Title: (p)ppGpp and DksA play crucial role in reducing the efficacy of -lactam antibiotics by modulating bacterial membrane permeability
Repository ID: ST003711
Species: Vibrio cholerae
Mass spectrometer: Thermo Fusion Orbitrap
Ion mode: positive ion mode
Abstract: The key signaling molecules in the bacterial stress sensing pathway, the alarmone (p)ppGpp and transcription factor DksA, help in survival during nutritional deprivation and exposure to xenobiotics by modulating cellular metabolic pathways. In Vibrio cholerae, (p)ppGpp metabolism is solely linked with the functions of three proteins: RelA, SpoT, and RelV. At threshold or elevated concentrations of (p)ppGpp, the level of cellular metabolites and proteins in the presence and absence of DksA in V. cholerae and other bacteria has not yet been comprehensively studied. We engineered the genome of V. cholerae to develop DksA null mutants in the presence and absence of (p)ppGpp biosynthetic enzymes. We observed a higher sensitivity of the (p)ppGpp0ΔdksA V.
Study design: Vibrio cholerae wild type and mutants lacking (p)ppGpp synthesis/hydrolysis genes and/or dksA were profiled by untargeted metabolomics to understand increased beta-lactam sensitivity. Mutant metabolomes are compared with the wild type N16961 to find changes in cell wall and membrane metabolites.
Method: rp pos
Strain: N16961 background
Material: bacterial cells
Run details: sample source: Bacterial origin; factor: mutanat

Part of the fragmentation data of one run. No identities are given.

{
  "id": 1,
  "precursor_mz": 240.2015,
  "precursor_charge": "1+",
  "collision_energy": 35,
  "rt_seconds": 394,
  "peaks": [[94.996, 48], [103.864, 48], [119.873, 52], [157.885, 46], [169.949, 54], [240.203, 100]]
}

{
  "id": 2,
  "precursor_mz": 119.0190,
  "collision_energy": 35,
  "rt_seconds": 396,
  "peaks": [[58.251, 64], [61.233, 76], [61.478, 61], [61.637, 63], [62.133, 59], [65.268, 65], [72.081, 100], [72.613, 75], [74.477, 58], [85.521, 60], [86.072, 72], [89.443, 60], [93.583, 63], [105.004, 79]]
}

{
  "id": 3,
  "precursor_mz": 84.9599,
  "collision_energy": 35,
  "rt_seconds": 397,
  "peaks": [[52.037, 100], [55.286, 87]]
}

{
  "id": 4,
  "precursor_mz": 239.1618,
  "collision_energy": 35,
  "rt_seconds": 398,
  "peaks": [[55.976, 34], [80.943, 37], [145.044, 35], [239.162, 100]]
}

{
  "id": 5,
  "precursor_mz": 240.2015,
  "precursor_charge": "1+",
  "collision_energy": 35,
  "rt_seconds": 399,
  "peaks": [[80.011, 86], [124.951, 86], [193.920, 73], [234.897, 75], [240.203, 100]]
}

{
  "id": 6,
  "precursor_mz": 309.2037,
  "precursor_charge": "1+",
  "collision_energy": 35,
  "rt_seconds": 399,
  "peaks": [[50.496, 16], [56.260, 15], [59.131, 16], [71.750, 16], [80.948, 20], [112.712, 16], [128.534, 16], [145.618, 15], [169.531, 15], [173.537, 49], [187.747, 19], [193.052, 16], [262.414, 17], [309.205, 100]]
}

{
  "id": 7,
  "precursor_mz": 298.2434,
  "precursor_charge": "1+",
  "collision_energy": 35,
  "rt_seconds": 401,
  "peaks": [[66.995, 9], [149.976, 9], [150.002, 13], [154.825, 9], [272.796, 8], [280.102, 9], [298.244, 100]]
}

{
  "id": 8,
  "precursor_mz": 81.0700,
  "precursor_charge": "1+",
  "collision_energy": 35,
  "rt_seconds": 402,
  "peaks": [[79.055, 51], [81.070, 100]]
}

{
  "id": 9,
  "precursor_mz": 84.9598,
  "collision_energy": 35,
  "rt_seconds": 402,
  "peaks": [[51.545, 100], [58.509, 81]]
}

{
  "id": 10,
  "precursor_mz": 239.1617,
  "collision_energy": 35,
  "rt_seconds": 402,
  "peaks": [[53.253, 21], [56.421, 25], [74.280, 22], [83.471, 21], [85.499, 20], [152.548, 23], [163.176, 26], [179.517, 23], [189.655, 27], [239.163, 100]]
}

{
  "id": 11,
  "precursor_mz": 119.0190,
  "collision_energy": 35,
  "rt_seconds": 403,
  "peaks": [[53.732, 82], [54.142, 91], [55.054, 100], [58.583, 71], [76.760, 77], [80.211, 74], [81.495, 80], [89.726, 78], [90.423, 71], [98.836, 84], [108.445, 83]]
}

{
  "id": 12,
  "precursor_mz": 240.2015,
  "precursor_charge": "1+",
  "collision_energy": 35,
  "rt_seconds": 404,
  "peaks": [[50.244, 70], [52.092, 80], [58.266, 79], [128.541, 72], [240.202, 100]]
}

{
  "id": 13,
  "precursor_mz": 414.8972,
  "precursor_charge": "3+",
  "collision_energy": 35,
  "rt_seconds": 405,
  "peaks": [[61.011, 25], [70.066, 65], [84.081, 27], [86.097, 75], [104.053, 80], [116.071, 94], [129.103, 39], [172.116, 44], [217.138, 79], [231.098, 30], [499.782, 100], [500.283, 51], [556.324, 47], [556.825, 29]]
}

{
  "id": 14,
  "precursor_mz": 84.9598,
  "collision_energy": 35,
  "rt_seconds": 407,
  "peaks": [[51.695, 90], [59.906, 100], [81.370, 98]]
}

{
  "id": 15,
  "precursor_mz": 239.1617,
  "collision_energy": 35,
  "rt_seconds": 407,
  "peaks": [[57.070, 48], [73.047, 50], [221.836, 36], [239.163, 100]]
}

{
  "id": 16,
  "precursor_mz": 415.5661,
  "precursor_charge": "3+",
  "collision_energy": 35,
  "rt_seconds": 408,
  "peaks": [[70.066, 54], [84.081, 32], [86.097, 65], [104.053, 81], [116.071, 89], [129.103, 36], [172.116, 41], [203.103, 27], [217.138, 81], [231.098, 38], [398.898, 27], [499.781, 100], [500.283, 35], [556.324, 55]]
}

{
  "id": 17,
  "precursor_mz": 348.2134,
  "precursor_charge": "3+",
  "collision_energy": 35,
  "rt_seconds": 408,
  "peaks": [[69.070, 11], [70.066, 49], [84.081, 10], [86.097, 100], [129.103, 16], [199.180, 12], [351.220, 45], [351.721, 13], [375.236, 9], [408.734, 16], [465.275, 23], [465.777, 13], [503.331, 13], [604.380, 13]]
}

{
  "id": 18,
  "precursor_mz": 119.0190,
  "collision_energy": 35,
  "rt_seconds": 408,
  "peaks": [[58.785, 92], [60.084, 76], [60.618, 100], [71.108, 82], [71.567, 88], [72.081, 93], [84.514, 99], [100.164, 91]]
}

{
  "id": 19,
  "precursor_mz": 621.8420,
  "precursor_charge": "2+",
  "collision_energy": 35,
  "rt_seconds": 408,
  "peaks": [[70.065, 9], [97.722, 8], [104.053, 15], [116.071, 23], [172.116, 15], [195.134, 8], [205.702, 8], [217.138, 25], [226.155, 9], [280.105, 10], [540.318, 11], [606.096, 8], [621.844, 100], [1225.677, 8]]
}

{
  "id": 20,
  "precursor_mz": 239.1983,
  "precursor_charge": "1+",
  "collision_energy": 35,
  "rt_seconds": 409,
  "peaks": [[76.066, 11], [113.964, 11], [239.199, 100]]
}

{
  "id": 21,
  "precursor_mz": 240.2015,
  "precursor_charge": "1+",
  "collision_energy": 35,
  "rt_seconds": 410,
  "peaks": [[51.060, 41], [64.091, 50], [93.076, 47], [240.202, 100]]
}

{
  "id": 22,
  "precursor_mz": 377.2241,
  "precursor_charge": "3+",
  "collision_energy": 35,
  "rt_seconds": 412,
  "peaks": [[69.070, 12], [70.065, 31], [84.081, 10], [86.097, 100], [129.103, 12], [161.069, 7], [199.182, 11], [394.735, 30], [395.236, 12], [452.250, 18], [462.267, 13], [508.792, 16], [509.291, 13], [590.364, 10]]
}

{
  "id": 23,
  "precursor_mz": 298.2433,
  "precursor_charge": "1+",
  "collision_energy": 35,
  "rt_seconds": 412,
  "peaks": [[51.060, 8], [89.102, 9], [166.078, 10], [203.134, 9], [298.244, 100]]
}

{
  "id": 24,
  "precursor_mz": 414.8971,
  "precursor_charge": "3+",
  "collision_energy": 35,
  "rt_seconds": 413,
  "peaks": [[56.050, 31], [70.066, 69], [86.097, 78], [104.053, 86], [116.071, 94], [129.103, 44], [172.116, 53], [217.138, 100], [231.098, 33], [399.231, 27], [499.781, 97], [500.281, 69], [556.324, 52], [556.827, 38]]
}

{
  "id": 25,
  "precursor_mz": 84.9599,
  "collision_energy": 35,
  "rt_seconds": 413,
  "peaks": [[56.463, 100], [69.928, 94]]
}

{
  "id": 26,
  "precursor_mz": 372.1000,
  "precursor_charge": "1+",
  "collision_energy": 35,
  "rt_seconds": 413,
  "peaks": [[73.047, 100], [74.047, 14], [74.050, 7], [91.058, 97], [92.057, 16], [92.060, 6], [268.979, 19], [269.979, 21], [285.010, 39], [286.010, 62], [300.063, 8], [337.929, 7], [355.072, 10], [356.072, 64]]
}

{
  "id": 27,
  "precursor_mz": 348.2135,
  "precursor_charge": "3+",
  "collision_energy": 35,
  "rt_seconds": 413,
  "peaks": [[69.070, 10], [70.065, 53], [86.097, 100], [129.103, 17], [136.062, 8], [351.220, 32], [351.721, 13], [375.236, 14], [408.734, 19], [465.276, 32], [465.777, 11], [503.328, 9], [604.383, 9], [867.394, 9]]
}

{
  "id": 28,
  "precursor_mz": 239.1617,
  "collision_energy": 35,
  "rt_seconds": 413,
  "peaks": [[54.985, 23], [67.074, 24], [88.947, 21], [95.086, 25], [146.124, 23], [239.163, 100]]
}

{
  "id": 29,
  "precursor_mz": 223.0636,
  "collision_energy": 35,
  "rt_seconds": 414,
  "peaks": [[73.047, 56], [83.049, 34], [109.102, 41], [149.024, 44], [209.012, 100], [223.064, 37]]
}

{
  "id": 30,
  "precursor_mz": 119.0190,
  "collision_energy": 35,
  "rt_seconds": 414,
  "peaks": [[51.426, 66], [57.401, 66], [58.785, 71], [58.813, 58], [59.603, 64], [65.136, 65], [91.055, 100], [94.694, 64], [96.103, 67], [100.198, 77], [116.934, 66]]
}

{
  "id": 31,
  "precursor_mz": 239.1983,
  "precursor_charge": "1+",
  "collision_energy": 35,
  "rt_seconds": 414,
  "peaks": [[64.029, 7], [87.868, 9], [95.086, 10], [99.890, 7], [130.932, 8], [191.936, 8], [239.199, 100]]
}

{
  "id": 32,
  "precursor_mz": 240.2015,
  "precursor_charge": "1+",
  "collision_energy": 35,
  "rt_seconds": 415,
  "peaks": [[66.985, 52], [76.025, 45], [102.085, 52], [181.899, 51], [235.043, 53], [240.202, 100]]
}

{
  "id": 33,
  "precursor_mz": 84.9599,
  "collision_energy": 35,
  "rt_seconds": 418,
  "peaks": [[52.709, 88], [61.552, 100], [61.833, 86], [63.632, 95]]
}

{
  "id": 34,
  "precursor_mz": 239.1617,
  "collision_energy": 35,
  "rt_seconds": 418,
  "peaks": [[62.973, 32], [96.067, 31], [124.850, 28], [126.019, 61], [204.926, 31], [239.163, 100]]
}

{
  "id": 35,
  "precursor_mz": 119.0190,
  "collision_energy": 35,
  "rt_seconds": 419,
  "peaks": [[67.428, 84], [68.079, 76], [76.698, 74], [78.897, 77], [85.219, 100], [96.136, 71], [112.659, 80], [114.003, 96]]
}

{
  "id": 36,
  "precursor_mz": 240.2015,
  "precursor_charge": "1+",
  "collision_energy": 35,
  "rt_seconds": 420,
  "peaks": [[58.969, 21], [93.016, 21], [102.900, 23], [127.013, 100], [131.858, 23], [178.996, 22], [214.114, 27], [222.087, 23], [240.202, 45]]
}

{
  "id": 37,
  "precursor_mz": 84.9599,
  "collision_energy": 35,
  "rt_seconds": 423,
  "peaks": [[50.694, 96], [68.181, 100]]
}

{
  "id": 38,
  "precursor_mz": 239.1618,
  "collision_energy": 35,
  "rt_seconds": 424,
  "peaks": [[66.929, 30], [73.047, 26], [143.847, 24], [197.154, 24], [197.229, 23], [239.162, 100]]
}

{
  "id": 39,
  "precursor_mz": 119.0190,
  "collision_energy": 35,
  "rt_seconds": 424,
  "peaks": [[50.081, 100], [53.441, 82], [57.209, 70], [61.392, 83], [67.497, 85], [91.054, 82], [98.237, 96], [106.767, 73], [107.560, 71], [116.391, 98]]
}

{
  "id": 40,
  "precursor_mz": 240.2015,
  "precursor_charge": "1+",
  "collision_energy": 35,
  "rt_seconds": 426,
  "peaks": [[59.985, 73], [89.022, 73], [127.119, 68], [237.897, 84], [240.202, 100]]
}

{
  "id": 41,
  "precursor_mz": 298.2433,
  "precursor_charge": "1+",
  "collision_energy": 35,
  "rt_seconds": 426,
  "peaks": [[61.947, 9], [231.007, 9], [284.030, 10], [298.245, 100]]
}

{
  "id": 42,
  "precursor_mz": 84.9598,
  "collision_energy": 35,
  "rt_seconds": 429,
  "peaks": [[52.894, 89], [53.137, 92], [57.170, 100], [72.520, 92], [75.771, 90]]
}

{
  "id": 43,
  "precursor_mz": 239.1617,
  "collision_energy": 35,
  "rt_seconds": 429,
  "peaks": [[50.135, 25], [50.144, 25], [50.194, 25], [53.253, 27], [57.535, 28], [58.508, 28], [75.595, 27], [93.876, 31], [98.613, 26], [132.465, 28], [138.533, 31], [173.548, 100], [225.635, 29], [239.162, 90]]
}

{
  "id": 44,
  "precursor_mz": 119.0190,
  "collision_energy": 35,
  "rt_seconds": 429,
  "peaks": [[55.465, 100], [58.080, 86], [69.117, 87], [93.168, 87], [93.637, 80], [102.488, 79]]
}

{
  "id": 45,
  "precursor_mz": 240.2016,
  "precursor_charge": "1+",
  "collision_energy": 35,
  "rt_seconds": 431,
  "peaks": [[90.937, 60], [90.949, 62], [111.965, 71], [137.096, 72], [240.203, 100]]
}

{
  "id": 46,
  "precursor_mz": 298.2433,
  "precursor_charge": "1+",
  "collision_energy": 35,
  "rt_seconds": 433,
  "peaks": [[54.041, 8], [55.071, 8], [76.871, 7], [149.975, 10], [149.983, 13], [150.001, 13], [298.245, 100]]
}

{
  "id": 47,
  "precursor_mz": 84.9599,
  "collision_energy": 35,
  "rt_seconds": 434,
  "peaks": [[56.965, 89], [58.439, 89], [65.036, 99], [72.811, 100], [80.146, 89]]
}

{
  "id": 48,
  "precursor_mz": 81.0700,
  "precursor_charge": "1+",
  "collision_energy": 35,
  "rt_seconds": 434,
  "peaks": [[79.054, 54], [81.070, 100]]
}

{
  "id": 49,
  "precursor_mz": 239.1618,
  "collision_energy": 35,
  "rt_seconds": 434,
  "peaks": [[94.900, 26], [109.101, 27], [239.162, 100]]
}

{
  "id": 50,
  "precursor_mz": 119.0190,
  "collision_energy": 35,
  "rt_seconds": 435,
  "peaks": [[56.466, 67], [58.465, 69], [88.396, 63], [89.238, 65], [91.054, 100]]
}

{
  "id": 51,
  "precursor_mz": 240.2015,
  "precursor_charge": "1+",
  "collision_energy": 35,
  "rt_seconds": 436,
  "peaks": [[77.877, 76], [184.790, 96], [203.152, 79], [240.202, 100]]
}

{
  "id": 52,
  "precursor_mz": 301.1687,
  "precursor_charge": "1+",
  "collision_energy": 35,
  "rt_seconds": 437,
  "peaks": [[51.911, 26], [83.031, 29], [84.960, 100], [243.165, 33], [273.173, 32], [301.169, 97]]
}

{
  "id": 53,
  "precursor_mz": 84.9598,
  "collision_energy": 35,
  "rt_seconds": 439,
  "peaks": [[50.682, 91], [56.269, 86], [56.362, 100], [57.745, 89], [78.108, 89], [81.477, 100]]
}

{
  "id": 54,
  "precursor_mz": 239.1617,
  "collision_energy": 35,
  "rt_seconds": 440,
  "peaks": [[50.931, 20], [180.821, 21], [211.752, 22], [239.162, 100]]
}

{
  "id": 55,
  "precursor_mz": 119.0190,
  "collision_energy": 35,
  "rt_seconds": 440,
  "peaks": [[55.651, 87], [61.271, 92], [63.297, 86], [67.536, 87], [68.879, 87], [69.264, 88], [81.482, 91], [82.458, 74], [104.827, 100], [117.381, 84]]
}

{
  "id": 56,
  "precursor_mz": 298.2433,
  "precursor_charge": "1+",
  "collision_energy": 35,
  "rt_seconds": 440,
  "peaks": [[50.984, 8], [73.018, 8], [81.961, 7], [87.030, 8], [128.115, 9], [149.977, 10], [149.994, 10], [150.003, 10], [150.012, 10], [157.820, 7], [187.072, 9], [295.292, 9], [298.244, 100]]
}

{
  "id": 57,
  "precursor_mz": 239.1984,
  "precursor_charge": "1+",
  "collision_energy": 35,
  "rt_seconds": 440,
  "peaks": [[73.047, 8], [80.936, 7], [131.985, 7], [137.919, 7], [233.269, 9], [239.199, 100]]
}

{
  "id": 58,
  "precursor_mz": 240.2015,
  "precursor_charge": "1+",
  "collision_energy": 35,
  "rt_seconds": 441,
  "peaks": [[61.044, 51], [75.971, 54], [169.074, 56], [185.144, 62], [235.800, 64], [240.203, 100]]
}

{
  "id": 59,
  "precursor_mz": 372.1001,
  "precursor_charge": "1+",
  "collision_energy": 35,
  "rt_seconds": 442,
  "peaks": [[73.047, 100], [74.047, 16], [91.058, 87], [92.057, 11], [92.061, 14], [111.045, 10], [149.157, 9], [267.999, 10], [268.979, 14], [269.979, 28], [285.010, 31], [286.010, 67], [355.071, 10], [356.072, 78]]
}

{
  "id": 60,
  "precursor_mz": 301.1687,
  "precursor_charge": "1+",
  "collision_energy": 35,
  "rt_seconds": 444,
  "peaks": [[56.965, 57], [84.960, 100], [128.134, 50], [178.820, 44], [273.175, 61], [301.169, 93]]
}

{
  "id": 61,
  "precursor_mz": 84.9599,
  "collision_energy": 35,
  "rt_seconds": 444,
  "peaks": [[63.685, 97], [67.788, 94], [73.648, 96], [74.736, 100], [81.512, 93]]
}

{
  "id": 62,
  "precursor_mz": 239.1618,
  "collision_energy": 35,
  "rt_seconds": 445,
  "peaks": [[65.023, 25], [73.047, 43], [79.064, 26], [120.097, 28], [239.163, 100]]
}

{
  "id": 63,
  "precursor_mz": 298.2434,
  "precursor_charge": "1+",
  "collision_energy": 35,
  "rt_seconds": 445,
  "peaks": [[65.068, 7], [113.028, 7], [187.809, 7], [222.049, 7], [261.125, 9], [298.245, 100]]
}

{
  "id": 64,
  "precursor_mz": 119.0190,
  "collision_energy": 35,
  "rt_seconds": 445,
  "peaks": [[50.019, 79], [63.008, 100], [91.054, 95], [95.966, 90], [95.998, 76]]
}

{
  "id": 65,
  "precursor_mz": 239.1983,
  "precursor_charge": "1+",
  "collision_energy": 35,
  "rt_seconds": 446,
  "peaks": [[84.114, 9], [131.901, 8], [239.199, 100]]
}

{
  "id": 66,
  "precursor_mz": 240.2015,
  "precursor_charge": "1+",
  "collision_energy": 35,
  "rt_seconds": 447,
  "peaks": [[64.049, 54], [74.902, 53], [93.127, 50], [230.180, 50], [240.202, 100]]
}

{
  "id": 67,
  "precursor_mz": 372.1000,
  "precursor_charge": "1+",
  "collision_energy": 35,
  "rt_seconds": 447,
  "peaks": [[71.086, 9], [73.047, 94], [74.051, 10], [91.058, 100], [92.057, 7], [268.979, 19], [269.978, 18], [278.108, 8], [285.011, 37], [286.010, 66], [321.191, 7], [325.028, 7], [355.071, 12], [356.072, 68]]
}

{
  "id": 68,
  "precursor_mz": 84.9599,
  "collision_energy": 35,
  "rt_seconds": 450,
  "peaks": [[53.770, 94], [56.475, 96], [68.105, 100], [79.931, 96]]
}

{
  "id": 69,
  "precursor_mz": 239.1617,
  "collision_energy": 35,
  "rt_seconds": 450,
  "peaks": [[60.938, 23], [67.038, 24], [73.047, 23], [81.070, 23], [106.906, 20], [157.040, 23], [206.838, 27], [233.100, 25], [239.162, 100]]
}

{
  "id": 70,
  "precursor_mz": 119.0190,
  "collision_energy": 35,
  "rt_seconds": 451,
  "peaks": [[63.957, 84], [64.009, 85], [66.941, 87], [72.081, 100], [87.080, 97], [93.116, 91]]
}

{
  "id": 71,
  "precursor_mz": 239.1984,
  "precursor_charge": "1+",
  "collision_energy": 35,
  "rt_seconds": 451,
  "peaks": [[65.058, 9], [73.047, 9], [80.900, 8], [88.999, 8], [239.199, 100]]
}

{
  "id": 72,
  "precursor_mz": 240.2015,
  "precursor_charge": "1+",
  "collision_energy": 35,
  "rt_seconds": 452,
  "peaks": [[52.082, 50], [81.888, 51], [235.801, 47], [240.203, 100]]
}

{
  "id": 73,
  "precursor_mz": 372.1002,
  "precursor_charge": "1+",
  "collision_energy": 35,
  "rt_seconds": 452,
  "peaks": [[73.047, 100], [74.047, 11], [74.050, 12], [91.058, 83], [92.057, 15], [92.061, 10], [160.160, 8], [268.979, 12], [269.979, 19], [285.011, 49], [286.011, 64], [340.885, 10], [355.071, 16], [356.072, 67]]
}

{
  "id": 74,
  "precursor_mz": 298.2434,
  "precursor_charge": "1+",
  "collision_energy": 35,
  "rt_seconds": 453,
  "peaks": [[103.109, 8], [149.979, 8], [149.995, 9], [150.004, 12], [204.142, 8], [216.827, 7], [246.994, 7], [298.245, 100]]
}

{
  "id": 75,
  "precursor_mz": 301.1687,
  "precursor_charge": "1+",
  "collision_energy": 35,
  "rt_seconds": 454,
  "peaks": [[56.965, 34], [84.960, 100], [101.034, 28], [101.099, 34], [108.910, 36], [273.174, 50], [301.169, 83]]
}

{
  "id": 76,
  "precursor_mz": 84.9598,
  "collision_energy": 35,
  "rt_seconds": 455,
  "peaks": [[54.079, 73], [56.915, 64], [57.051, 70], [58.975, 71], [61.027, 78], [62.089, 87], [63.065, 87], [63.079, 75], [66.994, 88], [67.962, 63], [71.030, 100], [71.912, 71], [73.885, 68], [75.988, 69]]
}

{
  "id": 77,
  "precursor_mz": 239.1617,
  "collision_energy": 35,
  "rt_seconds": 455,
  "peaks": [[77.953, 20], [143.947, 21], [199.838, 18], [239.163, 100]]
}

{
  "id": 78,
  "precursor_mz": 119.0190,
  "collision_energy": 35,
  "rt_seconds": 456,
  "peaks": [[50.909, 94], [55.380, 93], [58.392, 100], [63.301, 81], [68.371, 89], [73.892, 94], [76.770, 88]]
}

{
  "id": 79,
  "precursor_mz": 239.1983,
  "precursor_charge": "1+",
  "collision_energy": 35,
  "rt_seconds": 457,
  "peaks": [[96.085, 7], [152.000, 7], [192.813, 7], [239.199, 100]]
}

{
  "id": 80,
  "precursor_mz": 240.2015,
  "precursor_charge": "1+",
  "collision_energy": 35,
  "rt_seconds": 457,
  "peaks": [[89.015, 56], [127.070, 71], [230.761, 66], [240.202, 100]]
}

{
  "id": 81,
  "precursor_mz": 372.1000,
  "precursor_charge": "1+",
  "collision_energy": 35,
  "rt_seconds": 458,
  "peaks": [[73.047, 100], [74.047, 12], [91.058, 84], [92.057, 22], [111.044, 10], [137.839, 8], [147.065, 11], [166.936, 8], [207.909, 9], [268.979, 13], [269.979, 21], [285.011, 42], [286.011, 65], [356.071, 58]]
}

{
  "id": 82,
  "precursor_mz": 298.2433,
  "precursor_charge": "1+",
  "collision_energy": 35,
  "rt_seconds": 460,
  "peaks": [[54.977, 9], [84.041, 9], [98.953, 7], [149.991, 12], [150.000, 8], [248.252, 7], [255.992, 8], [298.244, 100]]
}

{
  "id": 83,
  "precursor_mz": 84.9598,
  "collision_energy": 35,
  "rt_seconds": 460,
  "peaks": [[58.385, 100], [64.241, 75], [81.786, 66]]
}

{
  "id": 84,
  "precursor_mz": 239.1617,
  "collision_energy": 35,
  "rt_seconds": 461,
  "peaks": [[50.077, 22], [62.997, 26], [133.975, 21], [239.162, 100]]
}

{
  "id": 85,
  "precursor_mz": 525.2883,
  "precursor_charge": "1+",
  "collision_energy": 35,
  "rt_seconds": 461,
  "peaks": [[51.894, 3], [68.097, 4], [70.066, 3], [148.953, 4], [189.951, 3], [196.948, 3], [232.834, 4], [309.697, 4], [383.926, 3], [424.954, 4], [444.929, 4], [468.727, 3], [525.290, 100]]
}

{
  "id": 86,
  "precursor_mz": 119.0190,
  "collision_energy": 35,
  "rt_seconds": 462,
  "peaks": [[54.216, 80], [58.614, 73], [59.157, 73], [59.428, 76], [59.798, 79], [65.787, 83], [70.106, 100], [73.791, 75], [84.699, 85], [94.304, 76], [97.396, 73], [105.202, 96], [106.000, 74], [112.303, 73]]
}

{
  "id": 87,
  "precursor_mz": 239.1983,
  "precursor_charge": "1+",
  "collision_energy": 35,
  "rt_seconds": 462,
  "peaks": [[58.950, 8], [65.051, 8], [95.086, 8], [136.887, 8], [239.199, 100]]
}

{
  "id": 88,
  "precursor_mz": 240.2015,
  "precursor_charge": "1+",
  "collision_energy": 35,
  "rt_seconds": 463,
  "peaks": [[58.735, 69], [61.016, 68], [61.314, 83], [61.348, 82], [65.339, 89], [72.353, 73], [73.289, 100], [75.166, 71], [80.614, 87], [85.297, 81], [108.339, 73], [178.196, 82], [240.202, 93]]
}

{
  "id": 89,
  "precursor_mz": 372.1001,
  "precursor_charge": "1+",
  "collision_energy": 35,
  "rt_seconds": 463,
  "peaks": [[73.047, 100], [74.047, 12], [74.051, 11], [80.948, 11], [91.058, 84], [92.057, 12], [92.061, 10], [186.047, 9], [268.979, 21], [269.980, 22], [285.011, 26], [286.011, 75], [306.887, 8], [356.071, 58]]
}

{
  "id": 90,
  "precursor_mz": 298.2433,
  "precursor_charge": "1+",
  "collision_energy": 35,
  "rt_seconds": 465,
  "peaks": [[61.055, 6], [62.071, 7], [69.901, 7], [298.245, 100]]
}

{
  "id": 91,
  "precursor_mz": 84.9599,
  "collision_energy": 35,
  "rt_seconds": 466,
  "peaks": [[54.055, 77], [60.042, 88], [71.102, 100]]
}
